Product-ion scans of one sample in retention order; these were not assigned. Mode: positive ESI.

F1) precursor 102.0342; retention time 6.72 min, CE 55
60.9873 (118), 78.9977 (321), 97.0081 (999)

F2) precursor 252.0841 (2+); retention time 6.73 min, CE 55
56.9657 (194), 62.0519 (55), 63.3545 (52), 71.2907 (54), 71.3975 (49), 84.4836 (49), 91.0549 (123), 111.0920 (76), 120.0448 (125), 120.0811 (594), 121.0842 (230), 130.0653 (63), 138.0345 (131), 139.0868 (173), 140.0385 (54), 154.0977 (92), 158.0602 (49), 160.0649 (76), 178.0777 (923), 179.0861 (999), 180.0894 (145), 182.0926 (179), 191.0858 (125), 205.8687 (107), 229.0654 (83), 240.0657 (191), 246.0765 (59), 252.0810 (71), 258.0761 (114), 270.0918 (168), 272.4335 (54), 281.0920 (284), 299.1028 (298), 304.8651 (64), 322.1194 (75), 431.6230 (51)

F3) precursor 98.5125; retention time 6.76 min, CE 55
56.9431 (14), 56.9656 (999), 61.0545 (11), 68.9528 (127), 70.0659 (33), 71.9526 (16), 72.9379 (27), 81.0706 (36), 87.0048 (23), 90.9482 (18)

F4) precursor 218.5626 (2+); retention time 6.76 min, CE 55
56.9656 (143), 72.0816 (128), 86.0971 (195), 91.0549 (44), 105.0705 (102), 107.0497 (57), 107.0858 (56), 120.0811 (142), 121.1015 (106), 133.1014 (73), 138.0342 (55), 140.9920 (69), 143.0495 (98), 160.0287 (44), 161.1330 (57), 169.0288 (44), 171.0442 (158), 175.1486 (49), 178.0779 (900), 179.0860 (999), 180.0892 (160), 187.0397 (75), 188.0710 (45), 189.0548 (404), 194.9753 (56), 195.0811 (54), 195.9585 (55), 203.1433 (537), 203.3106 (163), 207.0651 (128), 212.0710 (65), 213.9690 (47), 215.0339 (92), 233.0448 (51), 236.1070 (146), 304.8673 (94)

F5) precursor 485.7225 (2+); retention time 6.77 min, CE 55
70.0659 (199), 72.0815 (30), 74.3618 (16), 77.6979 (17), 84.0814 (85), 84.8398 (15), 87.9679 (17), 98.0996 (14), 119.9064 (17), 120.0809 (19), 123.9726 (14), 127.6328 (17), 129.1024 (39), 130.0654 (81), 135.0920 (20), 147.1130 (20), 165.5272 (16), 167.0816 (33), 178.0779 (490), 179.0858 (999), 180.0892 (158), 184.1325 (20), 185.0920 (24), 192.1486 (19), 194.5928 (17), 217.1338 (30), 244.1658 (27), 244.5524 (17), 263.2233 (47), 307.2131 (21), 389.4054 (16), 428.7712 (17), 616.5750 (20)

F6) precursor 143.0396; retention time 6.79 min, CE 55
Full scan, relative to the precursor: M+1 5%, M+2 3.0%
60.0693 (95), 60.9874 (226), 78.9977 (463), 84.9549 (112), 84.9603 (158), 97.0082 (624), 98.0302 (86), 102.0133 (112), 120.0240 (999), 121.0556 (91), 138.0343 (980)

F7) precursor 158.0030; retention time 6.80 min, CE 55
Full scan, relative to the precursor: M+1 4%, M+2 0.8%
60.9873 (34), 63.0029 (11), 78.9977 (390), 97.0081 (999), 102.0135 (15), 106.9924 (404), 120.0239 (80), 125.0028 (560), 130.0081 (44), 148.0186 (32)

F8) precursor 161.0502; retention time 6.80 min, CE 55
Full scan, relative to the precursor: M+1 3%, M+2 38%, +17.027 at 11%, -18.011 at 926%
78.9977 (32), 84.9604 (16), 97.0081 (80), 105.0703 (13), 114.9713 (11), 118.0447 (14), 118.0655 (26), 120.0239 (98), 136.0552 (36), 138.0343 (999), 152.0500 (11), 161.0503 (154)

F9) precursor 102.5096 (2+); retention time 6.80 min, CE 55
60.9873 (119), 78.9977 (366), 97.0081 (999), 120.0239 (190), 143.0397 (13)

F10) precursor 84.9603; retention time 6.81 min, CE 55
56.0503 (38), 56.9656 (955), 65.9521 (23), 65.9633 (15), 67.0550 (38), 71.9526 (215), 78.8776 (16), 84.9604 (999)

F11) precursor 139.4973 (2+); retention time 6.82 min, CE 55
50.1558 (151), 50.5800 (132), 56.9656 (293), 57.0707 (259), 58.9001 (136), 68.6974 (181), 68.9978 (170), 69.0342 (899), 74.4981 (173), 83.0498 (999), 84.0815 (161), 88.3864 (145), 93.0705 (216), 97.0656 (223), 97.2288 (162), 98.8980 (252), 98.9758 (165), 109.0652 (553), 116.9668 (173), 116.9862 (293), 121.1014 (238), 124.0884 (676), 125.1916 (147), 130.2240 (153), 148.4403 (142), 149.5730 (145), 164.8027 (144), 174.9848 (701), 191.2989 (143), 206.4362 (391), 230.4733 (168)

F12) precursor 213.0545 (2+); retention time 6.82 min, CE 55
56.9656 (206), 57.0707 (51), 65.9516 (41), 70.0659 (111), 72.0815 (143), 72.5578 (38), 81.0342 (43), 81.0708 (68), 83.0863 (57), 84.9603 (133), 86.0970 (85), 88.0762 (55), 88.4430 (37), 98.9757 (107), 102.9709 (38), 116.9862 (121), 130.0178 (58), 134.9966 (83), 140.0021 (58), 140.1434 (65), 141.0700 (46), 142.0182 (37), 167.0949 (37), 168.0808 (70), 168.9739 (40), 172.0283 (125), 178.0778 (734), 179.0859 (999), 180.0895 (149), 187.2879 (38), 189.0547 (42), 193.2050 (37), 203.7269 (154), 213.0547 (62), 304.8663 (102), 387.4259 (39)

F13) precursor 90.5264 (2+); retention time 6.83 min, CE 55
52.1209 (150), 56.9656 (607), 63.6707 (176), 66.5111 (131), 66.9050 (135), 68.7709 (156), 68.9528 (999), 71.7049 (158), 74.6166 (153), 74.6369 (149), 80.6403 (151), 81.3678 (179), 87.0046 (408), 97.5045 (150), 97.5547 (145), 110.8312 (146), 113.9641 (564), 131.0547 (158), 148.9513 (165)

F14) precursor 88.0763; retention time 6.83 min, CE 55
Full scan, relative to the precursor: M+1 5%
70.0658 (11), 88.0763 (999)

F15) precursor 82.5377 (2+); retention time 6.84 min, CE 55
55.0551 (72), 55.6021 (30), 56.1815 (30), 56.4219 (28), 56.9656 (999), 58.5055 (95), 58.9617 (31), 61.1392 (29), 62.0247 (51), 64.9197 (28), 65.9673 (32), 66.0990 (44), 67.0424 (85), 67.5106 (207), 68.5973 (29), 68.7991 (28), 71.0298 (780), 71.5302 (83), 71.5749 (32), 72.0286 (85), 74.5995 (31), 76.5159 (175), 77.0787 (36), 78.0377 (40), 79.0184 (33), 80.0350 (265), 80.9320 (36), 82.5377 (261), 90.5267 (32), 100.0248 (165), 113.3933 (31), 118.0353 (57), 122.4852 (33), 124.9909 (29), 130.9584 (49), 141.4298 (29)

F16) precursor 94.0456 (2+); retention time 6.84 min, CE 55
53.0394 (64), 55.0549 (53), 58.5389 (55), 67.0550 (128), 68.5584 (58), 71.0298 (222), 71.2188 (45), 71.2758 (51), 71.3925 (62), 74.2864 (58), 80.9321 (117), 81.9965 (88), 86.1207 (50), 87.9058 (49), 90.5314 (78), 91.0017 (686), 91.0546 (79), 91.4820 (117), 92.0000 (189), 92.0230 (59), 99.5368 (57), 100.0068 (83), 102.5096 (167), 103.5079 (81), 104.9081 (78), 109.4948 (49), 120.9913 (47), 121.9583 (510), 123.9550 (226), 130.9584 (655), 132.9552 (177), 139.9687 (66), 148.9689 (999), 150.9659 (491), 171.9848 (221), 175.1528 (54)

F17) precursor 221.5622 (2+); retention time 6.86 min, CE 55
56.9657 (87), 58.0660 (39), 60.9908 (22), 62.8060 (20), 74.3734 (22), 81.0705 (24), 82.2033 (21), 91.0548 (104), 93.0703 (20), 97.1462 (19), 101.1959 (20), 107.0498 (39), 119.0496 (49), 122.0602 (20), 135.0441 (54), 156.9745 (98), 163.0389 (45), 174.9851 (999), 175.9847 (65), 178.0778 (62), 178.9717 (31), 179.0856 (67), 179.9909 (24), 180.1133 (19), 180.2169 (30), 180.9016 (33), 196.2823 (19), 198.0012 (210), 205.1501 (49), 211.4622 (26), 265.0312 (21), 345.8112 (24)

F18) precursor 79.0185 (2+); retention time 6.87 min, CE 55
56.9656 (706), 60.0453 (62), 63.5472 (48), 65.8859 (37), 67.5107 (93), 68.6637 (45), 68.9989 (41), 71.4954 (41), 72.9379 (64), 76.5158 (214), 79.0222 (41), 85.5213 (72), 88.0237 (65), 95.0498 (130), 97.0081 (999), 104.7073 (44), 105.0454 (44), 113.9640 (42), 119.4473 (36), 120.0241 (93), 129.9410 (44), 140.6616 (43)

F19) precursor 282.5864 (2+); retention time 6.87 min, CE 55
53.5639 (112), 53.6899 (116), 54.7319 (113), 56.7417 (150), 58.8899 (113), 60.3171 (115), 63.3941 (113), 66.1182 (129), 67.0549 (117), 68.7665 (137), 69.0706 (125), 74.3923 (127), 74.4077 (124), 81.1992 (140), 84.0815 (201), 84.9605 (338), 89.0602 (132), 91.0548 (152), 110.4731 (116), 112.7924 (119), 127.0867 (141), 130.0652 (189), 134.0968 (231), 163.0393 (458), 178.0782 (857), 179.0861 (999), 180.0890 (287), 210.1279 (132), 241.0443 (155), 259.0554 (224), 277.1230 (175), 300.1493 (166), 304.8656 (162), 360.4783 (132), 421.6261 (127), 460.3112 (125)

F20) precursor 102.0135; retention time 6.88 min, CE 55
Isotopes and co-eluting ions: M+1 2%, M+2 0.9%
60.9873 (116), 78.9977 (313), 97.0081 (999), 99.0123 (12), 102.0135 (23)

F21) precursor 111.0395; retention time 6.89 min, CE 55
55.0550 (143), 61.9232 (155), 66.0539 (139), 67.0550 (205), 68.9528 (999), 70.9426 (287), 77.9917 (166), 82.0659 (246), 86.9934 (232), 88.9531 (255), 100.0246 (247), 105.0038 (548), 106.0046 (224), 107.0011 (207)

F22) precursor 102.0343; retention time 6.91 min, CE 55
60.9873 (119), 78.9977 (333), 97.0081 (999)

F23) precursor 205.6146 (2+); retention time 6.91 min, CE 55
55.0552 (79), 56.9656 (689), 57.0707 (78), 65.9174 (72), 71.4072 (79), 79.0551 (74), 81.0705 (118), 88.0222 (122), 105.0702 (152), 118.0655 (78), 120.0811 (700), 121.0289 (151), 121.0845 (121), 132.0807 (88), 133.0286 (168), 144.0808 (128), 146.0603 (357), 149.0235 (999), 150.0272 (87), 161.5521 (73), 170.5567 (312), 178.0778 (367), 179.0867 (423), 179.5623 (465), 180.0893 (180), 182.0650 (127), 188.0704 (88), 188.5684 (89), 191.0703 (114), 202.9675 (296), 202.9790 (119), 230.1175 (349), 231.1192 (73), 243.1902 (77), 304.8651 (252), 304.8869 (139)

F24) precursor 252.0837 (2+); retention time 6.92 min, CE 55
56.9656 (40), 57.0707 (32), 58.0740 (58), 69.0706 (43), 71.0773 (26), 84.0814 (51), 97.0401 (29), 103.0546 (37), 111.0919 (71), 120.0811 (999), 121.0844 (316), 131.0491 (27), 134.0462 (95), 135.0496 (27), 139.0867 (100), 154.0975 (38), 165.0229 (36), 166.0862 (52), 167.0856 (45), 178.0778 (629), 179.0860 (776), 180.0892 (106), 182.0497 (319), 182.0927 (154), 183.0534 (111), 184.0454 (114), 195.0808 (25), 206.7915 (23), 233.1654 (24), 240.0656 (142), 258.0762 (99), 263.0813 (29), 281.0922 (171), 299.1028 (213), 300.1056 (27), 322.1186 (47)

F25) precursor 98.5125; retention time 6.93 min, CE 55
56.9430 (19), 56.9656 (999), 65.9710 (13), 65.9832 (14), 66.0035 (11), 68.9528 (105), 70.0659 (33), 72.9379 (36), 81.0705 (21), 87.0046 (17), 88.0636 (11), 90.9482 (14)

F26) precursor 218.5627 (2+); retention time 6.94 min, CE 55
56.9656 (114), 69.0706 (25), 81.0705 (27), 93.0704 (27), 105.0703 (51), 119.0860 (97), 120.0810 (45), 121.1015 (126), 133.1014 (120), 140.9917 (27), 143.0495 (66), 145.0649 (31), 147.1170 (34), 161.0961 (44), 161.1325 (100), 169.0284 (43), 170.1088 (31), 171.0443 (166), 175.1482 (42), 177.0693 (26), 178.0778 (809), 179.0859 (999), 180.0892 (156), 185.1327 (36), 187.1120 (37), 188.0707 (41), 188.1196 (55), 189.0182 (33), 189.0548 (360), 203.1432 (962), 204.5699 (43), 207.0655 (128), 212.0706 (35), 215.0341 (54), 232.0602 (28), 233.0448 (52)

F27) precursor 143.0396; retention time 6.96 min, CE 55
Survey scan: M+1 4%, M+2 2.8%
78.9978 (356), 84.9604 (227), 97.0081 (704), 102.0136 (188), 118.0800 (98), 120.0239 (986), 138.0342 (999)

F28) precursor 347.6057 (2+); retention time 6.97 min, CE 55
56.7641 (14), 61.0936 (14), 66.0607 (16), 81.0454 (45), 81.0705 (25), 84.0814 (32), 91.0548 (15), 102.0917 (27), 108.0560 (29), 114.5655 (23), 120.0812 (16), 121.0649 (15), 123.1171 (18), 125.0824 (41), 126.0665 (16), 126.5066 (14), 130.0653 (15), 145.0500 (31), 157.2858 (14), 178.0779 (533), 179.0858 (999), 180.0894 (92), 202.1072 (29), 211.0751 (18), 211.9072 (16), 216.0836 (17), 238.0852 (18), 254.0811 (29), 272.0920 (73), 290.1033 (22), 296.1292 (15), 315.1168 (24), 321.1237 (18), 364.1674 (21), 375.5290 (16), 426.1458 (16)

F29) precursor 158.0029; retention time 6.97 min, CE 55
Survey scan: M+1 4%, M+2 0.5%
60.9873 (24), 63.0029 (14), 70.0659 (10), 78.9977 (387), 97.0081 (999), 102.0135 (18), 106.9924 (420), 120.0239 (83), 125.0028 (569), 130.0081 (53), 148.0184 (45)

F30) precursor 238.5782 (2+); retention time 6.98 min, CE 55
56.9656 (54), 72.0813 (16), 84.0814 (14), 84.9604 (25), 121.0652 (15), 138.0343 (12), 143.0495 (25), 167.0858 (27), 169.0289 (22), 170.0130 (22), 171.0442 (78), 172.0066 (55), 173.0777 (12), 177.0703 (15), 178.0779 (645), 179.0859 (999), 180.0892 (124), 187.0396 (18), 189.0187 (20), 189.0549 (163), 198.0015 (23), 201.0183 (15), 207.0652 (50), 210.0916 (62), 212.0711 (30), 212.0868 (14), 215.0343 (23), 224.0715 (25), 225.0558 (14), 232.0615 (19), 233.0447 (33), 242.0813 (250), 243.0850 (20), 258.0768 (12), 260.0920 (100), 265.0973 (41)

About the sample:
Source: Bacteroides thetaiotaomicron
Mass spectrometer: Thermo Q-Exactive HF
Preparation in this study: Microbial cells quenched; polyamines Fmoc-derivatized and run on C18 LC-HRMS (positive); polar extracts (MTBE/water) run on ZIC-pHILIC, Q-Exactive HF, 24 h 13C-inulin incubation.
Study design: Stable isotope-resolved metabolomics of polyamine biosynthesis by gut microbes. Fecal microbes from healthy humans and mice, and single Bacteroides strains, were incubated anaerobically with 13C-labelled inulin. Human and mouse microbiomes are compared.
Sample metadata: strain: ATCC 29148; treatment: 13C-labelled inulin tracer; material: microbial cells; time: 24 h; method: Fmoc-derivatization-LC-HRMS
Dataset: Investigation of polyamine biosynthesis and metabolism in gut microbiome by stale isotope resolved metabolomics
